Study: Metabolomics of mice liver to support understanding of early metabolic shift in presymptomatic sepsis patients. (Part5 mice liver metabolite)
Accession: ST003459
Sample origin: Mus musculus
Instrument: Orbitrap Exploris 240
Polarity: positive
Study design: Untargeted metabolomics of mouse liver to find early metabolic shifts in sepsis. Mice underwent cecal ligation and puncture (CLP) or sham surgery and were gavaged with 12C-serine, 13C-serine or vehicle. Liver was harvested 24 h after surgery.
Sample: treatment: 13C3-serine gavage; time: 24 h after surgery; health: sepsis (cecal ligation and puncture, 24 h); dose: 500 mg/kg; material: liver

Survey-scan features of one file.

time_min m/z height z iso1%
5.30 587.800 4.7e5 2 59
5.30 387.272 3.3e5 - -
5.30 120.081 2.5e5 - -
5.30 596.934 2.3e5 3 69
5.30 585.955 1.9e5 3 95
5.31 72.081 1.2e6 - -
5.31 132.102 9.6e5 - -
5.31 239.137 8.5e5 - -
5.31 533.235 7.4e5 1 32
5.31 245.150 6.5e5 - -
5.31 433.302 6.0e5 - -
5.31 488.283 5.9e5 1 33
5.31 544.345 5.4e5 - -
5.31 557.968 3.8e5 3 88
5.31 463.625 3.0e5 3 90
5.31 331.234 2.0e5 - -
5.32 118.086 1.0e6 - -
5.32 402.246 9.2e5 1 16
5.32 320.175 7.8e5 - -
5.32 361.245 1.9e5 - -
5.34 192.138 9.2e5 1 10
5.34 323.039 8.9e5 1 18
5.34 133.050 5.1e5 - -
5.34 302.196 3.8e5 - -
5.34 480.282 3.4e5 - -
5.34 468.253 2.9e5 - -
5.34 430.277 2.7e5 - -
5.34 136.014 2.5e5 - -
5.34 262.165 2.4e5 - -
5.34 193.131 2.3e5 - -
5.34 154.025 2.3e5 - -
5.34 515.282 2.1e5 - -
5.34 156.051 2.0e5 - -
5.35 297.108 7.3e5 - -
5.35 311.124 4.9e5 - -
5.35 637.354 4.4e5 2 60
5.35 359.229 2.4e5 - -
5.35 425.239 2.0e5 - -
5.35 292.133 1.8e5 - -
5.35 451.266 1.8e5 - -
5.36 201.123 1.2e6 1 10
5.36 279.134 9.0e5 - -
5.36 235.658 8.5e5 - -
5.36 432.224 5.1e5 1 23
5.36 470.308 4.0e5 - -
5.36 723.415 3.9e5 - -
5.36 293.113 3.7e5 - -
5.36 363.753 3.0e5 2 50
5.36 130.086 2.9e5 - -
5.36 186.076 2.2e5 - -
5.37 352.198 1.4e6 - -
5.37 441.251 1.1e6 2 41
5.37 389.170 3.4e5 2 34
5.37 388.667 2.6e5 - -
5.37 332.182 2.1e5 - -
5.37 373.219 1.8e5 - -
5.38 303.145 1.6e6 1 15
5.38 276.181 6.4e5 - -
5.38 591.655 5.2e5 3 90
5.38 416.262 4.4e5 1 23
5.38 444.244 2.7e5 - -
5.38 443.993 2.7e5 2 48
5.38 250.144 2.7e5 - -
5.38 368.549 2.4e5 3 60
5.38 421.193 2.1e5 - -
5.38 552.320 2.1e5 - -
5.39 332.170 9.2e5 1 19
5.39 403.219 5.1e5 2 34
5.39 230.139 4.8e5 - -
5.39 150.055 3.8e5 - -
5.39 572.648 3.2e5 3 90
5.39 454.764 2.8e5 2 59
5.39 298.656 2.6e5 - -
5.39 354.214 2.4e5 - -
5.39 596.304 2.3e5 - -
5.39 429.738 1.8e5 - -
5.40 510.939 3.5e5 3 80
5.40 380.149 3.2e5 - -
5.40 359.265 3.0e5 - -
5.40 590.293 2.8e5 - -
5.40 633.320 2.2e5 - -
5.40 295.650 1.9e5 2 28
5.41 485.359 1.1e6 1 30
5.41 411.745 9.0e5 2 36
5.41 199.108 2.9e5 - -
5.43 278.117 4.7e5 - -
5.43 146.081 4.5e5 - -
5.43 78.046 2.7e5 - -
5.43 407.228 2.0e5 - -
5.44 76.039 6.1e5 - -
5.44 467.741 5.6e5 2 53
5.44 144.066 5.4e5 - -
5.44 167.081 4.8e5 - -
5.44 282.142 2.7e5 - -
5.44 148.088 1.9e5 - -
5.45 147.047 1.4e6 - -
5.45 104.053 1.3e6 - -
5.45 494.746 1.1e6 2 52
5.45 235.111 4.6e5 - -
5.45 241.118 4.0e5 - -
5.45 298.115 3.7e5 - -
5.45 340.184 3.5e5 - -
5.46 430.225 1.9e6 2 49
5.46 199.144 6.5e5 1 10
5.46 281.113 5.6e5 - -
5.46 365.720 4.4e5 - -
5.46 300.192 2.3e5 - -
5.46 445.277 2.0e5 - -
5.47 551.319 1.0e6 1 31
5.47 465.293 7.8e5 2 54
5.47 451.237 3.7e5 2 40
5.47 247.129 3.3e5 - -
5.48 501.253 1.3e6 2 59
5.48 361.198 5.9e5 - -
5.48 489.778 4.8e5 2 47
5.48 340.198 3.5e5 - -
5.48 265.195 3.1e5 - -
5.48 386.186 3.0e5 - -
5.48 252.109 2.7e5 - -
5.48 326.854 2.5e5 - -
5.48 334.504 2.4e5 3 49
5.49 332.170 5.4e5 - -
5.49 161.092 3.0e5 - -
5.49 534.618 2.3e5 - -
5.49 239.149 2.2e5 - -
5.49 341.182 1.9e5 - -
5.50 432.224 1.0e6 1 20
5.50 267.098 9.9e5 - -
5.50 288.192 8.1e5 - -
5.50 252.159 6.8e5 1 14
5.50 274.140 5.7e5 - -
5.50 133.061 4.1e5 - -
5.50 537.306 3.8e5 - -
5.50 120.044 3.6e5 - -
5.50 304.176 3.6e5 1 21
5.50 320.174 3.3e5 - -
5.50 310.140 3.0e5 - -
5.50 612.304 2.9e5 2 66
5.50 296.122 2.6e5 - -
5.50 554.782 2.3e5 2 91
5.50 309.691 1.9e5 - -
5.52 484.756 2.0e6 2 57
5.52 196.118 1.9e6 1 10
5.52 215.139 1.4e6 - -
5.52 219.134 1.0e6 - -
5.52 157.110 1.0e6 - -
5.52 274.061 8.1e5 - -
5.52 664.172 5.8e5 1 44
5.52 156.104 5.0e5 - -
5.52 401.185 4.8e5 - -
5.52 303.166 4.7e5 - -
5.52 279.137 4.1e5 1 12
5.52 137.087 3.9e5 - -
5.52 325.148 3.3e5 - -
5.52 237.087 3.0e5 - -
5.52 459.256 2.9e5 - -
5.52 370.208 2.9e5 - -
5.52 354.115 2.9e5 - -
5.52 667.182 2.5e5 - -
5.52 175.134 2.3e5 - -
5.52 362.192 2.2e5 - -
5.52 387.272 2.1e5 - -
5.52 667.334 2.0e5 - -
5.52 457.314 2.0e5 - -
5.52 598.842 1.9e5 2 57
5.52 495.749 1.9e5 2 37
5.52 204.087 1.8e5 - -
5.53 231.134 1.1e6 - -
5.53 502.262 7.3e5 - -
5.53 117.959 6.7e5 - -
5.53 265.079 4.4e5 - -
5.53 126.118 3.3e5 - -
5.53 543.799 2.8e5 2 70
5.54 104.053 1.6e6 - -
5.54 360.214 1.0e6 2 36
5.54 276.155 9.1e5 - -
5.54 298.138 4.7e5 - -
5.54 529.832 4.6e5 2 72
5.54 187.108 4.4e5 - -
5.54 567.877 4.2e5 2 54
5.54 544.769 3.8e5 - -
5.54 385.209 1.8e5 - -
5.55 251.106 1.5e6 - -
5.55 307.708 1.4e6 2 32
5.55 667.844 9.2e5 2 65
5.55 280.669 4.5e5 - -
5.55 606.329 3.9e5 2 82
5.55 209.102 3.2e5 - -
5.55 484.240 2.2e5 - -
5.55 389.252 2.1e5 - -
5.56 421.256 6.9e5 1 30
5.56 171.113 5.5e5 - -
5.56 542.275 4.3e5 2 48
5.56 134.081 3.3e5 - -
5.56 331.234 3.2e5 - -
5.56 368.145 2.4e5 - -
5.56 317.182 2.3e5 - -
5.56 167.083 2.3e5 - -
5.56 474.304 2.0e5 - -
5.56 157.097 1.9e5 - -
